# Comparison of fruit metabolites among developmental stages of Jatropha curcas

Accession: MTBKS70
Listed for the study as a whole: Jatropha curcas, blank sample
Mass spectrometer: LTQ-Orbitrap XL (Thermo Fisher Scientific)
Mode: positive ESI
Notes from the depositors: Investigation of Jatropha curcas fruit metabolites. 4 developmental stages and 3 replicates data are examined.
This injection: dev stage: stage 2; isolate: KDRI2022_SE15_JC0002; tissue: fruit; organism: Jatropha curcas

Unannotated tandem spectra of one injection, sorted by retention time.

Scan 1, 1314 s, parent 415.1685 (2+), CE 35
(392.246,999); (386.652,835); (401.176,155); (430.242,152); (219.081,121); (363.799,105); (387.280,100); (343.192,89); (406.103,81); (324.643,64); (710.141,51); (772.223,48); (648.233,47); (487.175,46); (591.171,43); (286.193,39); (682.211,39); (239.141,37); (401.856,35); (283.039,32); (293.179,31); (182.104,28)

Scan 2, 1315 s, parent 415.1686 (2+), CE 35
(392.180,999); (386.667,897); (392.834,546); (387.348,441); (401.353,212); (430.175,164); (219.080,153); (363.626,124); (343.256,88); (406.134,83); (364.390,76); (324.618,68); (487.178,57); (710.177,54); (286.210,53); (648.129,50); (772.117,43); (591.118,43); (682.092,43); (431.232,40); (182.071,38); (565.187,37)

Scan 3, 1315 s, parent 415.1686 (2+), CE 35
(392.211,999); (386.673,861); (392.869,579); (387.401,514); (430.205,174); (401.152,164); (219.062,161); (363.963,155); (406.127,119); (343.222,112); (324.775,92); (401.881,89); (487.114,65); (710.091,60); (239.095,57); (648.141,56); (182.122,54); (286.246,47); (406.789,46); (591.106,44); (431.253,41); (772.131,40)

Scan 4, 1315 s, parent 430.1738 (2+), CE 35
(407.383,999); (421.151,472); (772.150,408); (416.459,304); (421.853,225); (412.303,222); (773.241,182); (249.037,171); (373.225,87); (413.227,77); (408.285,71); (712.190,70); (339.605,69); (678.118,63); (269.150,61); (398.722,55); (340.326,49); (286.123,49); (740.181,47); (565.214,46); (182.186,45); (774.238,43)

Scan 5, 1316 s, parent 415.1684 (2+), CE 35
(392.370,999); (386.659,617); (387.345,317); (430.131,121); (219.080,100); (401.149,95); (343.154,91); (406.230,75); (364.328,71); (363.657,63); (393.282,59); (324.756,54); (401.912,45); (710.164,43); (487.143,41); (648.220,36); (239.228,34); (286.135,33); (431.223,32); (182.184,27); (591.070,26); (565.194,25)

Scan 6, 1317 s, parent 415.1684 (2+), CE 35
(386.832,999); (392.214,886); (392.828,512); (401.327,178); (430.165,143); (219.086,128); (406.287,128); (363.945,111); (343.106,109); (324.755,91); (387.714,82); (487.133,47); (182.055,47); (710.103,46); (431.256,45); (648.097,43); (682.132,37); (355.685,36); (239.053,34); (565.101,33); (402.363,32); (772.128,30)

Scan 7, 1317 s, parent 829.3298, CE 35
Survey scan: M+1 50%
(299.243,999); (537.279,972); (812.054,771); (536.570,185); (412.223,167); (682.252,142); (430.180,129); (271.102,125); (710.286,121); (519.287,88); (591.169,77); (338.205,70); (273.300,49); (801.244,48); (574.177,47); (565.180,44); (282.128,43); (254.173,38); (293.201,36); (444.217,29); (573.222,29); (511.139,28)

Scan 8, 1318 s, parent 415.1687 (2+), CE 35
(386.898,999); (392.252,801); (392.885,355); (430.208,122); (219.160,116); (401.182,101); (406.218,86); (343.097,85); (363.762,76); (401.856,63); (648.253,62); (387.804,59); (324.666,54); (396.996,51); (364.382,49); (239.189,46); (286.145,43); (182.180,42); (487.272,42); (431.245,41); (591.149,39); (710.185,38)

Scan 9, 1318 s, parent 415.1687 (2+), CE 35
(386.850,999); (392.179,746); (392.876,452); (401.383,159); (406.271,136); (219.088,118); (430.147,117); (343.106,100); (387.876,87); (324.707,66); (364.375,55); (397.095,52); (363.720,50); (648.121,47); (367.124,46); (710.203,44); (337.135,41); (487.128,38); (239.109,36); (431.185,35); (286.048,34); (537.124,32)

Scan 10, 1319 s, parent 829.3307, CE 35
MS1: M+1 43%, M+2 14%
(537.169,999); (299.176,836); (812.083,575); (710.157,113); (271.199,111); (412.204,104); (682.126,102); (430.220,101); (591.194,65); (338.194,59); (519.406,57); (801.378,33); (273.263,33); (574.203,33); (692.172,33); (282.118,29); (573.512,27); (254.259,27); (293.205,24); (386.305,23); (444.261,21); (563.218,21)

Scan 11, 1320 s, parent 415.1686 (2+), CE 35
(392.208,999); (386.640,806); (392.831,516); (387.357,443); (430.187,173); (401.152,157); (367.130,140); (363.921,140); (219.066,139); (397.099,126); (343.164,105); (406.146,91); (337.154,89); (648.163,63); (324.645,61); (401.849,58); (286.169,51); (379.193,50); (182.165,49); (239.108,47); (710.111,45); (487.136,44)

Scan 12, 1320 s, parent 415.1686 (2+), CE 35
(392.308,999); (386.839,905); (397.107,177); (367.092,147); (393.312,130); (219.087,117); (401.198,117); (430.169,117); (337.119,110); (406.287,110); (343.161,104); (363.914,96); (324.770,86); (387.851,81); (401.881,66); (487.113,51); (283.084,47); (239.076,44); (378.475,42); (648.162,42); (710.230,42); (286.138,40)

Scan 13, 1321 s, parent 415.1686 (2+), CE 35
(392.327,999); (386.842,859); (397.126,292); (367.134,242); (337.102,153); (401.355,133); (430.126,124); (219.083,104); (363.897,94); (393.258,85); (379.149,83); (343.145,82); (406.225,71); (387.805,69); (324.631,58); (648.173,49); (398.171,48); (355.423,47); (710.137,45); (487.115,39); (295.193,38); (368.165,36)

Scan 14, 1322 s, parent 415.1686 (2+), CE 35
(392.374,999); (386.828,846); (367.134,241); (397.125,236); (337.150,154); (401.295,136); (430.133,130); (406.312,128); (219.134,123); (343.152,87); (363.712,67); (379.163,55); (324.882,55); (398.154,53); (487.142,53); (368.268,49); (295.184,44); (648.163,44); (710.174,38); (286.102,38); (355.348,37); (239.104,36)

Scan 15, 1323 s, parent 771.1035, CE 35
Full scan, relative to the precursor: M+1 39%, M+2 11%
(304.936,999); (261.030,716); (430.962,483); (278.983,370); (233.010,273); (412.995,137); (430.264,120); (449.034,108); (243.042,103); (582.861,100); (278.320,90); (618.934,62); (601.062,51); (600.397,31); (217.194,28); (449.983,23); (618.262,22)

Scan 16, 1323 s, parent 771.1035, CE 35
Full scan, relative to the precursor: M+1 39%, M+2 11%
(304.977,999); (261.036,590); (430.864,542); (278.812,414); (233.134,233); (413.077,166); (243.059,94); (305.998,93); (448.934,90); (582.932,87); (618.763,77); (600.871,70); (262.047,65); (432.094,43); (279.881,41); (449.997,22); (414.144,21); (234.134,21)

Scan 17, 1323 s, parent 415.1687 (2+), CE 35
(392.255,999); (386.615,758); (397.098,478); (367.106,457); (337.152,372); (401.327,159); (430.181,142); (379.168,119); (363.784,112); (406.222,112); (219.052,106); (387.253,97); (343.162,90); (324.778,76); (648.164,65); (355.297,58); (710.198,56); (295.183,55); (283.144,53); (682.233,49); (286.058,45); (487.165,45)

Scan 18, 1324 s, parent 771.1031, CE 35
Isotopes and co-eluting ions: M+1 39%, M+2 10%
(304.947,999); (261.004,664); (430.977,509); (278.826,454); (233.046,237); (448.996,116); (413.058,114); (583.059,90); (243.132,81); (600.834,69); (618.826,65); (430.145,62); (279.716,26)

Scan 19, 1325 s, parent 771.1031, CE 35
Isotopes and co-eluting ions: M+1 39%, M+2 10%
(278.861,999); (261.022,603); (306.097,473); (305.013,432); (430.974,408); (262.047,406); (279.961,399); (431.935,342); (449.072,204); (744.345,188); (450.108,179); (232.989,179); (234.129,121); (602.022,120); (414.018,113); (430.193,83); (619.953,78); (412.919,76); (600.836,68); (244.038,67); (243.078,62); (583.556,55)

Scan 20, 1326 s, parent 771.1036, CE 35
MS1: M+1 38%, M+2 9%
(304.936,999); (261.038,768); (430.955,488); (278.812,482); (233.109,240); (413.159,186); (243.058,143); (449.035,139); (583.001,88); (430.179,67); (600.991,67); (619.307,57); (618.566,43); (262.149,29); (279.979,27); (217.029,25); (306.031,23)

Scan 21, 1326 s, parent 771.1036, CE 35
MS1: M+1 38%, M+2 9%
(304.957,999); (261.013,677); (430.959,472); (279.013,291); (233.106,235); (412.960,116); (306.001,106); (582.871,98); (243.116,96); (430.348,90); (618.836,82); (448.941,79); (431.943,75); (262.182,68); (600.418,37); (279.927,36); (414.033,33); (217.158,29); (601.053,27); (234.185,23); (584.118,21)

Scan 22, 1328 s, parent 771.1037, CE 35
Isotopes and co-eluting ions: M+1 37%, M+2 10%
(304.933,999); (261.129,730); (430.945,458); (278.930,383); (233.055,237); (413.027,135); (618.801,110); (449.092,106); (243.106,104); (582.904,98); (430.234,89); (601.085,54); (278.261,41)

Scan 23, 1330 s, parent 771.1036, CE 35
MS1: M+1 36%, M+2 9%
(305.027,999); (261.002,636); (431.036,413); (278.963,373); (233.075,224); (430.386,137); (449.027,120); (412.914,110); (243.139,92); (582.919,84); (618.765,78); (600.805,72); (278.343,64); (262.048,24)

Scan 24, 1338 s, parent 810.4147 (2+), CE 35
(736.381,999); (737.014,694); (679.867,579); (801.842,532); (1164.423,353); (680.497,321); (722.649,216); (1221.531,193); (665.942,183); (1165.522,179); (787.917,166); (1065.451,159); (788.587,128); (802.491,124); (666.569,94); (793.454,88); (1222.528,79); (994.488,72); (1066.459,69); (308.250,49); (727.710,47); (538.321,43)

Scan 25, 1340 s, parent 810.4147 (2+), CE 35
(736.350,999); (737.018,799); (801.931,694); (679.882,633); (1164.430,370); (680.496,350); (722.603,242); (1165.483,210); (787.853,202); (665.838,167); (666.512,165); (1221.443,157); (1065.493,155); (788.529,148); (1222.500,117); (793.647,87); (994.448,83); (1066.472,74); (728.116,51); (1166.530,50); (456.305,47); (308.288,46)

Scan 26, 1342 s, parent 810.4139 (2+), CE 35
(736.558,999); (802.013,400); (679.858,363); (680.569,243); (1164.480,229); (788.156,177); (722.721,165); (666.369,131); (1165.470,119); (1065.439,89); (1221.585,87); (737.466,86); (1222.638,71); (793.202,66); (1066.439,48); (801.398,48); (994.449,48); (665.721,33); (728.372,31); (727.669,26); (308.285,25); (456.283,25)

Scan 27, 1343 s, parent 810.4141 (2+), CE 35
(736.578,999); (680.631,327); (679.905,300); (737.533,236); (1164.477,211); (722.571,146); (788.027,145); (801.980,141); (1165.585,139); (666.059,117); (1221.433,93); (1065.411,79); (1222.484,69); (793.093,66); (1066.424,50); (994.453,48); (789.139,47); (1166.536,46); (727.740,43); (667.018,35); (723.467,35); (995.450,31)

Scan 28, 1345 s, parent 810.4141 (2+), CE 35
(736.556,999); (680.056,530); (737.635,236); (1164.487,177); (788.047,155); (666.062,145); (1165.511,135); (801.726,131); (681.041,130); (723.146,93); (1065.444,81); (1221.532,75); (722.405,69); (793.602,63); (1222.532,61); (994.309,43); (1066.554,41); (727.627,40); (1166.472,37); (789.113,31); (308.185,30); (995.354,29)

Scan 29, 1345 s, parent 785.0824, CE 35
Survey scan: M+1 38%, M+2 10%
(337.019,999); (319.079,529); (261.030,478); (303.049,434); (445.080,428); (279.058,262); (614.946,194); (463.007,190); (338.104,128); (488.800,127); (277.113,116); (427.021,111); (632.971,91); (233.112,88); (275.114,72); (243.004,66); (234.798,66); (245.078,62); (403.081,56); (320.029,55); (278.326,50); (616.170,49)

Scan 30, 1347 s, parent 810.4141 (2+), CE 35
(736.364,999); (737.074,794); (680.549,485); (679.878,471); (1164.477,283); (788.145,228); (666.128,224); (722.645,203); (1165.519,181); (802.018,178); (1065.438,149); (1221.506,113); (1222.480,97); (1066.494,71); (737.968,68); (994.413,68); (1166.536,64); (793.452,62); (727.706,61); (794.100,54); (681.552,53); (667.072,51)

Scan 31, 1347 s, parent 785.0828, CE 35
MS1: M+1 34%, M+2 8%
(337.057,999); (303.092,524); (319.061,445); (260.989,343); (445.019,339); (279.110,221); (277.019,204); (338.126,168); (614.957,157); (462.997,139); (278.177,88); (427.011,86); (235.099,77); (233.115,75); (446.058,72); (488.881,70); (304.049,68); (301.030,67); (275.078,64); (273.018,57); (767.204,55); (632.992,55)

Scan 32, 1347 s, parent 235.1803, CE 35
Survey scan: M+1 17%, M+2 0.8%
(86.068,999); (166.096,579); (87.066,443); (151.086,87); (221.139,24)

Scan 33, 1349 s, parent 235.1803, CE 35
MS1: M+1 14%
(86.061,999); (166.069,61); (87.108,57)

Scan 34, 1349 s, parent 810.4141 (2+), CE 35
(736.747,999); (680.168,561); (802.491,350); (801.823,236); (737.544,204); (788.512,174); (681.089,167); (1164.463,156); (1165.526,154); (666.505,126); (722.743,116); (1222.572,85); (1221.545,73); (1066.411,60); (793.702,60); (1065.437,58); (1166.445,58); (665.803,46); (994.488,43); (995.502,40); (787.851,40); (723.553,38)

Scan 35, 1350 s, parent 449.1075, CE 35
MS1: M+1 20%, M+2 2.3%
(287.106,999); (288.126,118); (431.139,23)

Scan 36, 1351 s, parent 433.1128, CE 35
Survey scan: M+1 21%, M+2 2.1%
(415.085,999); (367.141,394); (397.102,313); (313.148,211); (337.116,188); (416.137,183); (379.123,116); (368.165,76); (398.111,61); (314.118,39); (338.128,30); (283.175,22); (380.115,22)

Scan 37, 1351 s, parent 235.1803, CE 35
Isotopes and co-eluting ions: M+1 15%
(86.079,999); (166.057,661); (87.049,583); (151.029,80); (221.187,25)

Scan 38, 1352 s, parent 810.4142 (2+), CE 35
(736.559,999); (680.493,295); (679.826,267); (737.510,240); (788.080,168); (1164.455,166); (666.094,148); (801.795,117); (1165.594,116); (723.030,96); (1065.440,83); (1221.485,72); (793.521,69); (1222.532,61); (722.352,58); (728.034,53); (1066.476,49); (994.551,39); (789.041,37); (1166.660,34); (667.008,32); (802.519,31)

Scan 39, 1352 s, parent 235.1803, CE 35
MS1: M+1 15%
(86.053,999); (166.073,55)

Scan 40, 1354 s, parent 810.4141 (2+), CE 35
(736.288,999); (736.915,757); (680.085,740); (1164.472,302); (737.584,288); (722.649,198); (1165.484,192); (802.067,176); (787.812,170); (1065.473,154); (788.682,148); (681.082,145); (665.845,141); (666.533,129); (1221.475,120); (1222.525,91); (793.145,73); (1066.533,70); (994.438,65); (794.103,64); (801.378,61); (1166.551,54)

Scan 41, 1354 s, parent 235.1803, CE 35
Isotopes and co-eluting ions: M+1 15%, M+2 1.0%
(86.070,999); (87.105,64); (166.084,59)

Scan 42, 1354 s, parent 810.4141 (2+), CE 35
(737.011,999); (680.142,742); (736.323,538); (801.874,494); (802.500,332); (1164.426,217); (1165.458,197); (722.688,185); (788.215,151); (666.541,147); (1065.403,117); (681.084,116); (1066.437,94); (665.825,85); (1222.516,81); (1221.669,76); (793.242,60); (1166.535,54); (737.914,52); (994.443,51); (789.002,50); (794.120,50)

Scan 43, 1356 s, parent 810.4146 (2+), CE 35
(736.595,999); (680.125,547); (737.519,206); (1164.432,201); (788.096,135); (801.728,134); (666.256,134); (1165.468,114); (681.123,92); (1065.441,87); (722.326,85); (1221.535,75); (723.125,72); (1066.407,57); (793.619,57); (1166.482,47); (994.426,45); (1222.525,45); (789.057,38); (727.602,35); (679.471,31); (802.660,26)

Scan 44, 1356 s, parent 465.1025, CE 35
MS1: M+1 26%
(303.141,999); (445.031,30)

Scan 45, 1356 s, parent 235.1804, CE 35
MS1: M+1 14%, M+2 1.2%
(86.045,999); (166.054,591); (87.073,490); (151.027,71)

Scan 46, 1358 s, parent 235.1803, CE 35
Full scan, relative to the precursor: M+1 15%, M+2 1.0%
(86.039,999); (87.109,56); (166.061,55)

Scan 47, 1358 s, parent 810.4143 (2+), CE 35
(737.030,999); (680.129,707); (802.055,672); (736.360,448); (1164.448,193); (666.144,189); (788.331,178); (1165.515,177); (723.060,133); (681.056,127); (1065.466,96); (1222.548,90); (1221.590,80); (722.415,72); (1066.410,70); (793.616,69); (803.019,61); (1166.486,61); (994.346,47); (788.997,38); (995.419,37); (666.936,35)

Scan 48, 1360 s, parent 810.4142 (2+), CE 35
(736.402,999); (737.069,962); (680.120,861); (801.896,553); (1164.458,332); (722.665,225); (1165.478,194); (788.601,185); (1221.497,150); (666.690,146); (681.175,146); (787.828,145); (1065.443,136); (665.793,121); (793.575,107); (1222.466,90); (994.442,73); (737.976,70); (1066.502,65); (1166.567,58); (456.241,45); (723.496,44)

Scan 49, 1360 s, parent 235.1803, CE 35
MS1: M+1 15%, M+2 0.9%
(86.049,999); (166.153,64); (87.022,59)

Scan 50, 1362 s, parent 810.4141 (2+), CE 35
(736.583,999); (680.632,330); (801.788,258); (679.789,256); (737.549,230); (1164.476,196); (788.081,154); (722.642,136); (666.026,128); (1165.544,107); (802.559,96); (1221.554,78); (1065.434,71); (994.415,54); (1066.470,53); (1222.640,51); (793.036,49); (1166.583,49); (794.100,34); (789.099,33); (667.047,28); (727.700,26)

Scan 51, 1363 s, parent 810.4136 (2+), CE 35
(736.297,999); (736.919,871); (680.470,566); (679.844,487); (1164.489,380); (737.557,360); (788.056,317); (801.701,249); (722.591,235); (666.074,230); (1165.580,196); (1221.536,151); (1065.554,150); (793.199,148); (1166.532,96); (1222.576,93); (1066.409,85); (723.712,71); (994.303,70); (802.538,70); (793.937,60); (789.046,60)

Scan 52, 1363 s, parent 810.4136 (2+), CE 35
(737.157,999); (736.371,913); (680.110,755); (801.863,372); (1164.503,268); (788.157,265); (1165.479,193); (666.074,169); (722.589,165); (681.109,139); (1065.418,119); (1221.505,107); (1222.519,72); (793.241,70); (1166.515,67); (1066.495,66); (789.092,61); (994.492,60); (723.591,54); (802.520,51); (794.151,45); (667.008,40)

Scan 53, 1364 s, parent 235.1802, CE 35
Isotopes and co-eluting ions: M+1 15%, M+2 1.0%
(86.081,999); (87.065,58); (166.195,52)

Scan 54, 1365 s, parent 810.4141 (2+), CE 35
(736.403,999); (737.050,935); (679.784,507); (680.536,486); (1164.499,308); (1165.473,207); (666.066,199); (801.780,185); (723.173,181); (788.489,155); (1065.482,143); (1221.579,123); (793.236,121); (787.872,119); (722.419,106); (737.959,94); (1222.570,80); (994.380,75); (794.169,67); (666.962,66); (727.728,63); (1066.445,60)

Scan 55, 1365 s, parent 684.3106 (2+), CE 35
(618.259,999); (618.999,791); (639.532,363); (910.312,108); (569.034,73); (1235.437,65); (657.487,51); (911.309,51); (640.408,42); (512.405,39); (1023.319,33); (1236.522,29); (609.473,27); (630.302,24); (1136.392,22); (1024.420,20)

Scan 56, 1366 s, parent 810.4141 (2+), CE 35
(736.592,999); (680.034,507); (801.762,310); (737.577,258); (1164.462,182); (788.126,144); (681.103,128); (666.056,120); (1165.438,116); (1221.470,86); (722.397,81); (802.670,78); (1065.426,75); (723.099,69); (793.176,57); (1222.517,52); (1066.504,50); (994.261,48); (794.047,47); (1166.489,47); (727.751,40); (789.088,32)

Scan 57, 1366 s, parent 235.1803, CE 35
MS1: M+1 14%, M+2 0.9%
(86.029,999); (166.041,426); (87.061,411); (151.103,51)

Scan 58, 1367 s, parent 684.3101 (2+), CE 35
(618.548,999); (639.443,248); (619.445,112); (617.911,87); (910.222,72); (640.386,54); (1235.408,40); (911.265,36); (657.980,34); (1236.496,29); (568.761,28); (569.499,28); (1023.475,26); (657.143,24); (512.451,24); (630.439,20)

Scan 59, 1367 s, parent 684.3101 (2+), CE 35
(618.498,999); (619.523,158); (639.346,150); (640.017,95); (910.269,49); (911.346,35); (1235.371,34); (658.010,31); (657.273,30); (568.811,26); (1236.427,26)

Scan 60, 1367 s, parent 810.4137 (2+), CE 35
(736.742,999); (680.586,326); (679.840,251); (1164.407,183); (801.780,134); (1165.517,110); (787.870,94); (666.468,88); (723.129,82); (1065.455,81); (1221.453,80); (793.126,72); (788.587,70); (722.362,68); (665.816,67); (736.072,57); (1066.456,44); (1222.535,43); (1166.521,41); (794.077,34); (737.955,31); (728.125,31)
